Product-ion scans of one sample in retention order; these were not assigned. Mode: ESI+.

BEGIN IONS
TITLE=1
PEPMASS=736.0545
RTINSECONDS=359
736.0536 100
706.5236 5
682.4568 3
676.5263 16
552.5295 10
546.5207 4
529.5143 4
528.5132 5
522.5255 3
184.0726 7
END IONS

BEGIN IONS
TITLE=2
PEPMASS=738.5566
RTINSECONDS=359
725.5553 32
692.5062 7
679.4697 20
666.4801 6
597.4825 100
568.5088 8
555.4977 6
549.4930 6
542.4927 10
313.2769 6
END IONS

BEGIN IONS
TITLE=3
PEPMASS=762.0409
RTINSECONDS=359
762.0414 100
732.5163 3
703.5664 7
703.4721 6
621.9363 3
621.4896 9
573.4877 3
502.3355 4
500.3164 5
184.0713 12
END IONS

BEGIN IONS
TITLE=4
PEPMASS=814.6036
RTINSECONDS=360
756.5518 100
754.5239 3
673.5175 9
629.5393 40
628.5340 13
627.5309 5
184.0722 32
END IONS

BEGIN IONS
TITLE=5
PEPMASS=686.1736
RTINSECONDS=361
686.1780 100
669.1514 5
429.0854 13
371.1004 39
355.0681 67
341.0151 5
297.0809 11
281.0495 25
266.9974 5
223.0635 10
END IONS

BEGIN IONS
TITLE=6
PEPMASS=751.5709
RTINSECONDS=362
751.5657 100
749.1960 1
732.5654 1
732.5445 1
692.4976 18
568.5025 11
504.3367 1
478.3387 1
476.3192 1
184.0728 1
END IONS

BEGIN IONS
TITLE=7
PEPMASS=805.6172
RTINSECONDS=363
805.6179 100
787.6060 1
782.5658 4
746.4801 2
745.4627 1
732.5516 2
706.5987 1
622.4874 3
621.4808 1
184.0728 29
END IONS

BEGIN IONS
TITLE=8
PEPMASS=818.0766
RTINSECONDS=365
809.5805 4
808.5763 5
807.5701 91
806.5648 100
770.4773 13
769.4744 18
646.4857 10
645.4844 17
550.3307 4
184.0733 25
END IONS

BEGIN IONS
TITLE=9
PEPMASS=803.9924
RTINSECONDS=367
784.5752 35
783.5694 100
782.5658 91
745.4757 9
621.4873 9
185.0761 10
184.0725 82
124.9985 2
END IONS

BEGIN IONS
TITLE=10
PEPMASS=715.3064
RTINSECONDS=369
574.4855 100
400.9860 8
184.0792 5
184.0708 20
END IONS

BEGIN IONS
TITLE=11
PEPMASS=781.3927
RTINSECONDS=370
761.5735 9
760.5749 11
759.5635 11
758.5676 58
745.4780 10
722.4782 43
721.4750 16
598.4875 37
597.4813 11
184.0730 100
END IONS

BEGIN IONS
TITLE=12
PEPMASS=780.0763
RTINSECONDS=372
760.5722 45
759.5685 100
758.5669 63
721.4785 19
597.4839 15
575.5052 4
185.0741 5
184.0727 47
END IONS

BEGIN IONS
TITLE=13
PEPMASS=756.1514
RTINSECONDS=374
754.1774 3
185.0790 6
184.0729 100
END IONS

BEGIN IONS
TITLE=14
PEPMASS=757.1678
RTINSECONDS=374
754.5495 4
733.5660 3
732.5725 4
575.5050 2
496.3381 2
478.3329 4
186.0756 4
185.0764 10
184.0727 100
124.9962 2
END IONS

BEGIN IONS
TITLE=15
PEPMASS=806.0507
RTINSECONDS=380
806.0516 9
786.5847 45
785.5837 84
784.5851 56
747.5759 3
747.4914 25
623.5002 24
601.5174 7
185.0749 4
184.0732 100
END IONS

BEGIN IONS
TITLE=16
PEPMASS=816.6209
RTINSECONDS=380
758.5653 100
717.5168 3
675.5295 4
576.5038 3
184.0735 22
END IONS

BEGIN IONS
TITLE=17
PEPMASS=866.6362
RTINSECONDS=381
866.6247 31
808.5784 100
184.0729 12
END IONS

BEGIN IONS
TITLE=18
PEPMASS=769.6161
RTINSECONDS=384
752.5522 10
732.6163 4
628.5267 100
627.5413 6
627.5177 13
626.5220 20
580.5369 99
579.5346 12
185.0772 7
184.0732 87
END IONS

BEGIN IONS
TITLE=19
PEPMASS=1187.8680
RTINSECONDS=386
1187.8507 79
808.5836 12
807.5690 52
806.5618 100
785.5864 41
784.5788 96
772.5854 8
747.4872 8
623.4977 7
184.0727 9
END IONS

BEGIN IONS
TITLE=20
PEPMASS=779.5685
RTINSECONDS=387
779.5701 100
773.5969 2
758.5744 6
758.5417 2
732.6069 2
731.5925 2
638.5189 31
637.5140 3
580.5352 7
184.0721 15
END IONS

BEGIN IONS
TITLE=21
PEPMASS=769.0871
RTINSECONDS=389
766.1246 5
753.5916 14
731.6078 9
694.5215 3
627.5280 3
527.3306 3
186.0769 10
185.0758 25
184.0730 100
125.0009 4
END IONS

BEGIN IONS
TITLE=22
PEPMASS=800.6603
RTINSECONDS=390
742.5721 100
186.0786 2
185.0767 2
184.0727 23
END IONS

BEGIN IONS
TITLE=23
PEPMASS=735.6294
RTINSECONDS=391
733.2195 7
497.3438 2
185.0759 41
184.0728 100
125.0001 6
86.0981 2
END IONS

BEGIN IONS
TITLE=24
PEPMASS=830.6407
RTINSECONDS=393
772.5838 100
771.4916 7
743.5754 7
647.5018 6
184.0733 16
END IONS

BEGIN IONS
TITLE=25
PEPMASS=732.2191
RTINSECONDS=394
714.5989 2
185.0763 10
184.0731 100
125.0005 3
END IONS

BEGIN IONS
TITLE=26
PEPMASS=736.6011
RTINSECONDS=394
734.2234 4
378.2759 2
359.2585 3
186.0777 17
185.0761 38
184.0731 100
125.0000 3
END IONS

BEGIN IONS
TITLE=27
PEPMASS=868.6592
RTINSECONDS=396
868.6472 26
810.5980 100
785.5840 4
769.5916 11
768.5876 4
184.0730 12
END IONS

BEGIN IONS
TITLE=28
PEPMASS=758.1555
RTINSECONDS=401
185.0768 3
184.0737 100
125.0005 2
END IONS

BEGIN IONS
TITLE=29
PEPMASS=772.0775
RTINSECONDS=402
772.0748 14
761.5832 49
760.5825 47
724.4990 5
723.4939 8
600.5012 2
599.4971 5
185.0773 12
184.0735 100
124.9995 3
END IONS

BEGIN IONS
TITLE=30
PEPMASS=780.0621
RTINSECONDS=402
780.0560 100
760.5826 5
651.9344 4
639.5344 4
577.5145 4
505.3504 3
504.3414 7
479.3346 4
478.3250 5
184.0730 33
END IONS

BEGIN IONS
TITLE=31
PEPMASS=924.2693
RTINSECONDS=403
924.2667 100
889.2350 12
503.1004 3
445.1268 13
429.0897 20
371.1015 22
355.0696 25
341.0159 8
281.0507 6
267.0048 2
END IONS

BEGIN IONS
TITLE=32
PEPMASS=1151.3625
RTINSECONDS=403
1151.3479 87
783.5616 14
782.5658 100
780.5831 5
761.5879 12
760.5845 90
723.4965 9
447.1181 5
371.1005 6
184.0721 9
END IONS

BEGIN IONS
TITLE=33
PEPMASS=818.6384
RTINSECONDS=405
810.5945 3
760.5839 100
184.0733 50
END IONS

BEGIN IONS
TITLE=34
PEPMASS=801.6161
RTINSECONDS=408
801.6121 100
792.6103 11
786.5902 14
757.5475 4
633.5432 3
577.5278 3
219.1754 5
186.0825 3
185.0714 3
184.0739 20
END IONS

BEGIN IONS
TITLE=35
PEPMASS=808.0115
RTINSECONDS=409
788.6070 37
787.6022 100
786.5973 62
749.5021 5
625.5146 3
185.0742 9
184.0729 58
END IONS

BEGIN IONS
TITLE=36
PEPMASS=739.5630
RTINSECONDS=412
721.5261 8
598.5260 54
485.2854 16
484.2765 9
379.2795 60
378.2778 70
362.2773 100
361.2737 98
280.3012 6
203.1809 5
END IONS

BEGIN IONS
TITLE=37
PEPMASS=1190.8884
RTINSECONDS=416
1190.8724 100
812.6181 4
809.5859 28
808.5808 65
788.6044 5
787.5995 30
786.6007 50
774.5899 4
749.5065 4
184.0727 7
END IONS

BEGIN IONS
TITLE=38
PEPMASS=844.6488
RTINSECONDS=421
786.6006 100
659.5954 4
184.0725 20
END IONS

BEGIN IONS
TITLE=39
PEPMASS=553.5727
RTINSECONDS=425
535.5248 100
517.5158 31
505.5157 9
283.2814 17
282.2782 16
271.2809 3
265.2706 78
264.2672 75
253.2706 10
252.2672 11
END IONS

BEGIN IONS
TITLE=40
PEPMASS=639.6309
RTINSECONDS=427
622.3113 21
622.2877 19
552.5342 71
534.5217 100
312.2972 25
311.2951 21
284.2689 31
283.2647 26
264.2648 42
88.1125 65
END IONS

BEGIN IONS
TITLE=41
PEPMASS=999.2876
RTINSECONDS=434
999.2867 100
964.2575 17
446.1161 8
445.1197 6
430.0913 6
372.1014 8
371.1040 14
356.0661 11
355.0700 14
281.0494 5
END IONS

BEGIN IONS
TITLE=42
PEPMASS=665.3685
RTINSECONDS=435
665.3713 35
623.3235 100
605.3151 59
567.2610 39
511.2047 15
361.0952 6
297.1300 6
271.2047 7
215.1434 12
159.0803 6
END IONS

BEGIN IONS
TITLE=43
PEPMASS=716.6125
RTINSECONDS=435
716.6123 100
575.5324 27
575.5046 19
507.3655 24
506.3562 33
378.2774 31
339.2882 73
327.2906 14
321.2067 14
100.1123 37
END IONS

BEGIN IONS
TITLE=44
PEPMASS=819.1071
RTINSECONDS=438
819.1139 100
761.5803 3
760.5822 8
760.5380 2
759.5189 3
676.9733 2
579.5254 3
506.3492 3
504.3394 4
184.0721 3
END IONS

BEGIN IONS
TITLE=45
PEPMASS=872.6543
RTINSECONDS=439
872.6490 100
814.6277 55
789.6182 6
788.6089 1
785.6484 3
184.0726 14
END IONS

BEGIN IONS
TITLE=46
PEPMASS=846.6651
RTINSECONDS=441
788.6132 100
184.0730 13
END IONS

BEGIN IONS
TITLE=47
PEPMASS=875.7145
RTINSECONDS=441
817.6437 16
816.6423 3
788.6141 100
184.0735 14
END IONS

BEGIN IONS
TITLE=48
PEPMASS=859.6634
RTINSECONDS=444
859.6566 100
801.6659 21
801.6135 4
800.6653 2
800.5875 10
800.5216 2
772.6268 2
760.5801 7
676.5928 6
184.0726 7
END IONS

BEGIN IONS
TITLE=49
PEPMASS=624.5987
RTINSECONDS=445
624.6014 100
606.6106 14
589.5974 7
589.5237 11
589.4983 16
525.5397 11
463.3692 11
327.2511 9
264.2780 5
59.0636 10
END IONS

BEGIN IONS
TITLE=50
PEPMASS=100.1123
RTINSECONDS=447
100.1146 63
83.0878 76
55.0581 100
53.0417 4
END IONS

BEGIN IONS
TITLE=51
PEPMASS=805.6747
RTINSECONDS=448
805.6663 100
796.6408 1
774.6572 1
773.6503 1
747.6077 5
746.5990 3
664.5778 2
622.6132 1
622.4904 1
184.0733 14
END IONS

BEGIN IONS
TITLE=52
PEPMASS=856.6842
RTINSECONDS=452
798.6346 100
797.5138 3
796.6329 5
673.5184 3
194.1133 2
184.0731 16
END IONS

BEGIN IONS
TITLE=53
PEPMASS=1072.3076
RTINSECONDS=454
1072.3009 100
1037.2675 27
519.1372 6
503.1056 14
445.1185 26
429.0868 24
371.1001 34
355.0688 30
341.0164 9
281.0504 10
END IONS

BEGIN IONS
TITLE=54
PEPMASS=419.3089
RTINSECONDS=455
419.3105 100
410.3022 15
262.2589 5
262.2455 3
184.0749 2
162.9479 10
149.0247 9
127.1497 2
85.1035 3
71.0835 3
END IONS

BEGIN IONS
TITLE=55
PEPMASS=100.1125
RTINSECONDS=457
100.1141 71
83.0871 77
55.0577 100
53.0418 4
END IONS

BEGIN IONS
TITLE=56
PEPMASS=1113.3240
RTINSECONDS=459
1113.3365 100
104.1034 5
END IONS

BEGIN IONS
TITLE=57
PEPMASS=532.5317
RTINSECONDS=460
532.5286 100
515.4111 58
333.3018 11
329.2136 7
319.2852 6
161.0276 5
151.0962 41
143.0189 14
133.0885 4
89.0601 10
END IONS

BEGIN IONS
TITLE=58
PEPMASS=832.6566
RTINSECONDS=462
832.6533 100
803.1199 5
788.6765 1
774.6284 44
773.5034 2
670.6392 4
652.6052 2
630.6251 4
612.5999 4
184.0728 6
END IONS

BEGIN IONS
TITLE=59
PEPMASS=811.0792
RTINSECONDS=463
752.5792 4
751.5787 100
750.5761 8
627.5873 67
626.5813 11
184.0726 27
END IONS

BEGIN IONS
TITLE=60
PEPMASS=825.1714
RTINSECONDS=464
825.1673 80
819.6431 10
814.6849 96
813.6790 96
777.5917 25
776.5911 26
653.6068 10
652.5993 15
185.0773 5
184.0726 100
END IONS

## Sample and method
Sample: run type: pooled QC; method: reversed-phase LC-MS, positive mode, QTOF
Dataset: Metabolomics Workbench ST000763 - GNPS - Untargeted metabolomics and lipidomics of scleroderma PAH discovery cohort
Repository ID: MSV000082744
